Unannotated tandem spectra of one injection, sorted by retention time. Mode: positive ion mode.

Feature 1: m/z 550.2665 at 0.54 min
88.0637/13
136.0618/48
177.0435/100
179.0405/50
232.0443/5
283.0500/44
285.0464/49
287.0422/14
336.0526/34
338.0503/43
340.0470/14
447.3447/4

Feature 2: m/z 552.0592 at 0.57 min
88.0639/17
90.0614/5
148.9112/4
177.0434/87
179.0405/100
179.1067/4
181.0379/18
264.0735/4
283.0493/29
285.0467/77
287.0435/48
336.0540/20
338.0489/54
340.0465/34
342.0452/9
481.9586/5

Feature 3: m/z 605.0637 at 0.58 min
88.0637/14
177.0436/77
179.0404/96
181.0383/14
283.0498/50
285.0462/100
287.0437/39
289.0405/5
336.0522/30
338.0501/66
340.0475/38
342.0451/11
391.0532/11
393.0501/5
446.0552/6

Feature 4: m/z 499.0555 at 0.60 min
75.0791/5
88.0637/33
90.0610/5
177.0436/78
179.0406/100
181.0382/12
283.0500/8
285.0479/8
340.0474/8
436.8904/5
471.1623/5

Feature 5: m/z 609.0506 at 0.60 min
79.0862/5
88.0636/8
90.0607/9
112.0888/6
177.0435/42
179.0405/100
181.0374/53
224.9032/7
285.0461/52
287.0435/69
289.0402/30
338.0497/30
340.0473/53
342.0446/26
355.0700/9

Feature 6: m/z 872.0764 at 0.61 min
128.9144/4
148.8533/5
177.0436/64
179.0403/61
181.0379/9
205.1731/5
283.0491/51
285.0460/66
287.0443/29
329.2659/5
336.0521/40
337.0506/17
338.0500/100
339.0481/37
340.0467/60
342.0447/7
368.2123/5
390.0555/9
391.0545/49
392.0517/30
393.0502/42
395.0500/5
444.0591/10
446.0527/17
448.0500/8
516.9869/5
711.0665/9
713.0629/6

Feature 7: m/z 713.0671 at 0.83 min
88.0635/11
177.0435/84
179.0406/94
181.0376/21
230.0457/4
232.0434/6
283.0495/42
285.0464/100
287.0435/60
289.0409/6
336.0529/15
338.0500/51
340.0473/42
342.0446/8

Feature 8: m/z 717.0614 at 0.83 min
88.0637/11
90.0606/9
93.0191/5
177.0435/41
179.0405/100
181.0375/60
183.0347/8
232.0439/5
234.0410/7
283.0496/8
285.0466/60
287.0435/93
289.0406/47
291.0378/7
338.0495/19
340.0474/50
342.0446/39
344.0421/10

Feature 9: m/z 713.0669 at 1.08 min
88.0635/14
90.0605/5
177.0434/81
179.0405/91
181.0374/22
230.0464/5
232.0437/8
283.0494/39
285.0464/100
286.0436/5
287.0435/58
289.0409/7
336.0528/17
338.0499/51
340.0472/41
342.0445/8

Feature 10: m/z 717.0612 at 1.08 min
88.0635/10
90.0607/7
177.0434/35
179.0405/100
181.0375/55
183.0349/8
232.0435/7
234.0409/6
283.0490/10
285.0465/60
287.0434/95
289.0408/46
291.0381/6
338.0499/22
340.0474/55
342.0444/41
344.0418/10

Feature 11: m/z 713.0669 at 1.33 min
88.0636/10
177.0435/80
179.0405/89
181.0375/18
232.0435/7
283.0496/39
285.0464/100
287.0436/55
289.0411/6
336.0531/15
338.0499/51
340.0474/43
342.0455/8

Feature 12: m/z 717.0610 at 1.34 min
88.0635/9
90.0606/10
177.0434/34
179.0405/100
181.0375/54
183.0346/8
232.0435/8
234.0412/5
283.0486/8
285.0465/56
287.0435/96
289.0404/46
291.0371/7
338.0498/18
340.0475/46
342.0446/37
344.0414/8

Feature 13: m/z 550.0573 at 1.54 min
88.0637/18
98.8689/9
119.0853/40
122.8892/11
135.0814/11
177.0436/100
179.0414/42
276.2128/15
283.0505/22
285.0467/19
298.3465/16
336.0558/21
338.0474/23
456.0334/12
471.7445/14

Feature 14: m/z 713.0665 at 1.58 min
88.0636/8
177.0434/81
179.0404/91
181.0374/22
230.0460/5
232.0432/8
283.0494/41
285.0463/100
287.0435/59
289.0403/8
336.0526/14
338.0497/51
340.0473/46
342.0445/8

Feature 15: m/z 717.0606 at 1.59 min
88.0634/9
90.0606/7
177.0434/38
179.0405/100
181.0375/57
183.0343/6
232.0433/7
234.0397/7
283.0500/9
285.0463/59
287.0434/91
289.0404/45
291.0375/6
338.0494/17
340.0470/47
342.0444/36
344.0421/9

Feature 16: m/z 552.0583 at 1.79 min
88.0635/13
111.0332/6
115.8550/5
119.0851/8
153.8658/5
177.0432/85
179.0403/100
181.0379/11
283.0498/34
285.0468/48
287.0436/34
336.0542/7
338.0512/42
340.0478/26
503.2730/6

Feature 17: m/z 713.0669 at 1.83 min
88.0636/11
90.0604/5
177.0434/88
179.0405/95
181.0375/21
230.0461/5
232.0432/9
283.0495/39
285.0464/100
286.0424/5
287.0435/60
289.0403/9
336.0527/15
338.0498/54
340.0474/42
342.0449/7

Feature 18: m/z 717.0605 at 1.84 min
88.0635/9
90.0607/9
177.0435/39
179.0405/100
181.0375/56
183.0344/7
232.0433/7
234.0409/7
283.0496/9
285.0464/59
287.0434/96
289.0405/45
291.0378/6
338.0498/18
340.0473/48
342.0445/41
344.0415/10

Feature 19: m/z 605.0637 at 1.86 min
75.9417/4
78.9149/6
88.0639/10
137.0458/8
177.0433/100
179.0404/80
181.0385/8
200.7811/5
208.1048/6
232.0437/7
283.0482/55
285.0462/84
287.0424/35
288.0380/5
336.0521/29
338.0515/46
340.0464/29
390.3233/5

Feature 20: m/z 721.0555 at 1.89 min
88.0638/8
90.0608/5
137.0445/4
156.0548/5
177.0435/15
179.0404/87
181.0374/100
183.0352/26
207.2250/5
234.0413/10
285.0468/8
287.0433/80
289.0406/98
291.0382/30
340.0474/30
342.0432/54
344.0426/32
345.0060/5
346.0392/8

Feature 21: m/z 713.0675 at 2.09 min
88.0637/11
177.0436/93
179.0406/100
181.0377/21
196.0675/4
230.0476/4
232.0438/8
283.0494/42
285.0466/98
287.0438/60
289.0412/8
336.0525/18
338.0499/53
340.0479/45
342.0450/9

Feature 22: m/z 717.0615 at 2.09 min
88.0635/9
90.0607/8
177.0436/38
179.0406/100
181.0375/57
183.0345/7
232.0443/7
234.0402/7
283.0497/10
285.0465/64
287.0436/94
289.0406/46
291.0372/7
338.0498/20
340.0477/53
342.0448/38
344.0417/8

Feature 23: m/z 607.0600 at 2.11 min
88.0639/19
90.0604/4
92.1243/4
177.0434/59
179.0406/100
181.0384/22
283.0495/22
285.0470/81
286.0440/5
287.0434/53
289.0405/7
336.0525/8
338.0502/38
340.0486/44
342.0445/24
393.0481/7
471.3405/6

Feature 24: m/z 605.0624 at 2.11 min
88.0638/9
177.0436/100
177.1279/4
179.0407/72
181.0375/15
207.1020/5
232.0415/5
263.1647/6
283.0485/37
285.0468/77
287.0436/24
336.0522/22
338.0492/58
340.0471/43
391.0547/7

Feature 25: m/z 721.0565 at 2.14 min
88.0639/5
90.0605/4
177.0444/9
179.0406/78
181.0378/77
182.0345/5
183.0342/25
232.0423/5
234.0395/6
236.0385/4
285.0468/24
287.0438/95
289.0407/100
290.0374/5
291.0379/34
293.0335/6
340.0456/27
342.0435/56
344.0416/39
346.0412/7
557.2145/4

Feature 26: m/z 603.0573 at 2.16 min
88.0636/22
115.9566/5
137.0455/7
147.9504/5
177.0437/100
179.0410/42
207.1024/7
263.1632/11
280.2472/6
283.0503/53
285.0470/36
287.0425/6
303.7534/6
336.0535/37
338.0502/41
420.0522/6
434.0376/6

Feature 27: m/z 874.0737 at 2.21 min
139.0667/5
177.0436/68
179.0406/81
181.0377/23
231.8786/29
233.8755/33
240.9660/6
283.0483/39
285.0466/77
287.0447/57
289.0412/13
336.0540/28
338.0493/92
339.0498/26
340.0471/100
342.0449/34
391.0541/36
392.0523/26
393.0504/61
394.0490/34
395.0459/10
412.4450/8
427.8038/7
444.0566/9
446.0518/26
448.0506/8
511.7181/6
579.7725/7
587.0250/6
713.0675/11
715.0642/9
736.6458/6

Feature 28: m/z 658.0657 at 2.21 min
88.0638/11
89.0593/8
171.9622/5
177.0434/100
179.0408/83
181.0369/10
227.2003/5
230.0465/6
283.0500/46
285.0469/95
287.0434/26
336.0536/18
338.0495/46
340.0477/24
441.5289/5
521.1948/6

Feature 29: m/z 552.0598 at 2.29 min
88.0636/16
177.0437/100
179.0406/98
181.0375/23
230.0467/5
232.0439/4
283.0491/46
285.0466/75
287.0432/42
289.0400/8
336.0523/28
338.0496/48
340.0482/38
342.0435/15

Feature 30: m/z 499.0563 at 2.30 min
88.0637/20
90.0607/5
122.0344/4
177.0440/59
179.0405/100
181.0372/9
285.0491/9
338.0508/5
359.1919/5
367.1212/4
447.3409/5
477.1851/5

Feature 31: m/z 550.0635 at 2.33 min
88.0638/14
177.0437/100
179.0407/43
283.0496/52
285.0463/49
287.0450/7
336.0540/34
338.0505/46
340.0486/7
548.2714/5

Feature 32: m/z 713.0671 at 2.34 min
88.0636/10
177.0435/88
179.0406/99
181.0377/23
230.0481/5
232.0434/8
283.0497/42
285.0465/100
287.0437/61
289.0401/8
336.0532/16
338.0500/55
340.0475/44
342.0438/9

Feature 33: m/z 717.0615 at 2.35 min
88.0636/8
90.0607/7
177.0436/38
179.0407/100
181.0376/57
183.0348/6
232.0429/5
234.0414/6
283.0495/8
285.0466/57
287.0437/85
289.0406/40
291.0377/7
338.0498/22
340.0476/48
342.0448/36
344.0423/10

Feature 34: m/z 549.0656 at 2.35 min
88.0636/15
142.0686/4
177.0436/100
179.0404/40
283.0494/44
285.0482/36
336.0522/26
338.0498/26

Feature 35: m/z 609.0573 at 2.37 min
88.0639/12
90.0607/7
177.0433/40
179.0406/100
181.0374/59
283.0498/11
285.0463/56
287.0435/66
289.0405/31
338.0486/24
340.0461/40
342.0065/5
342.0437/43
392.8375/5
449.4388/5
472.1931/5
487.3902/5
496.0805/5
564.4277/7
576.5911/5
606.6921/5

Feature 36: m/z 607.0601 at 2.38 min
88.0636/6
90.0608/5
177.0436/69
179.0407/100
181.0374/29
283.0493/25
285.0467/75
287.0432/54
289.0402/17
336.0527/12
338.0495/43
340.0472/60
342.0446/26
393.0508/9
395.0474/5
446.0566/4

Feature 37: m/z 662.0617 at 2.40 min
88.0638/24
90.0607/11
177.0432/61
179.0403/100
180.0366/6
181.0378/44
194.1705/5
232.0444/6
283.0466/6
285.0466/59
287.0439/84
289.0407/30
338.0504/35
340.0468/51
342.0443/27
401.8525/5

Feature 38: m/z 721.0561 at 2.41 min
88.0637/6
90.0609/10
177.0434/21
179.0409/79
181.0377/100
183.0345/29
234.0406/4
285.0467/13
287.0435/76
289.0408/90
291.0374/36
340.0477/27
342.0446/55
344.0431/41
346.0389/11

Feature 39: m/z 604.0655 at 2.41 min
88.0637/15
177.0435/100
179.0406/66
181.0376/11
283.0495/51
285.0465/83
287.0441/23
336.0528/38
338.0494/54
340.0471/26
391.0528/9

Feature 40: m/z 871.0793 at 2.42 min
177.0435/67
179.0406/45
181.0376/8
231.8782/21
233.8758/10
283.0499/45
285.0464/60
287.0437/17
336.0531/47
337.0513/18
338.0497/100
339.0484/23
340.0478/36
342.0455/9
389.0569/14
390.0557/13
391.0542/46
392.0530/30
393.0520/23
442.0581/4
444.0558/15
446.0524/13
448.0474/4
709.0688/5
711.0695/10
713.0640/9

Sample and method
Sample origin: Homo sapiens
Acquired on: Q Exactive
Study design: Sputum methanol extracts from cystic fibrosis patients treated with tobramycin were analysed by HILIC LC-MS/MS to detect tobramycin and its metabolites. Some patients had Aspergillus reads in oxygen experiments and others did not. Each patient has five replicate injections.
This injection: material: sputum; aspergillus reads: present; method: HILIC positive DDA Q Exactive; treatment: tobramycin; clinical group: cystic fibrosis; extract: methanol, then water/methanol 4:1
Study: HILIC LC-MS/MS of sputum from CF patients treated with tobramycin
